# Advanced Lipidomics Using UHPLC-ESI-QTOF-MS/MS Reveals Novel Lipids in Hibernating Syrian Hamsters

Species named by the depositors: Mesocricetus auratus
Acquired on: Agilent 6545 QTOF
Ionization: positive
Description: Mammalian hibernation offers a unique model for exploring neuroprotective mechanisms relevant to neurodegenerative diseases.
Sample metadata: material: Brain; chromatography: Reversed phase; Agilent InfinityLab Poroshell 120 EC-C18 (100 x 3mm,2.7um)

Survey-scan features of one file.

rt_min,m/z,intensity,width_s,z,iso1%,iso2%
12.07,866.727,5.8e2,17,1,86,-
12.07,715.587,4.8e2,31,-,-,-
12.09,593.597,1.7e3,7,1,44,-
12.09,833.703,1.4e3,7,-,-,-
12.09,846.621,1.4e3,24,-,-,-
12.09,613.476,1.3e3,40,-,-,-
12.09,868.603,8.1e2,21,-,-,-
12.09,669.543,7.8e2,6,-,-,-
12.09,623.571,7.6e2,13,1,56,-
12.09,741.641,6.5e2,21,-,-,-
12.09,683.594,4.7e2,23,-,-,-
12.09,563.467,4.5e2,27,-,-,-
12.09,172.115,4.5e2,21,-,-,-
12.11,827.700,1.9e3,7,-,-,-
12.11,818.702,1.8e3,7,-,-,-
12.11,423.336,1.3e3,31,-,-,-
12.11,769.669,5.8e2,8,-,-,-
12.11,597.587,5.7e2,10,-,-,-
12.11,196.180,5.1e2,13,-,-,-
12.11,525.498,4.7e2,34,-,-,-
12.11,742.621,4.5e2,10,-,-,-
12.14,858.703,8.4e2,6,-,-,-
12.14,401.347,5.5e2,34,-,-,-
12.14,800.249,4.6e2,11,-,-,-
12.14,312.362,4.6e2,16,-,-,-
12.16,537.395,1.7e3,21,1,42,-
12.16,533.443,1.7e3,34,1,31,-
12.16,831.669,1.5e3,6,-,-,-
12.16,537.533,8.2e2,31,-,-,-
12.16,858.743,7.4e2,9,-,-,-
12.16,681.615,6.7e2,8,-,-,-
12.16,857.681,6.1e2,8,-,-,-
12.16,980.848,6.0e2,8,-,-,-
12.18,860.696,1.6e3,5,1,64,-
12.18,666.605,1.2e3,6,1,52,-
12.18,638.653,1.0e3,3,-,-,-
12.18,671.559,9.1e2,6,-,-,-
12.18,551.542,7.6e2,10,-,-,-
12.18,896.767,5.8e2,4,-,-,-
12.18,682.621,5.2e2,11,-,-,-
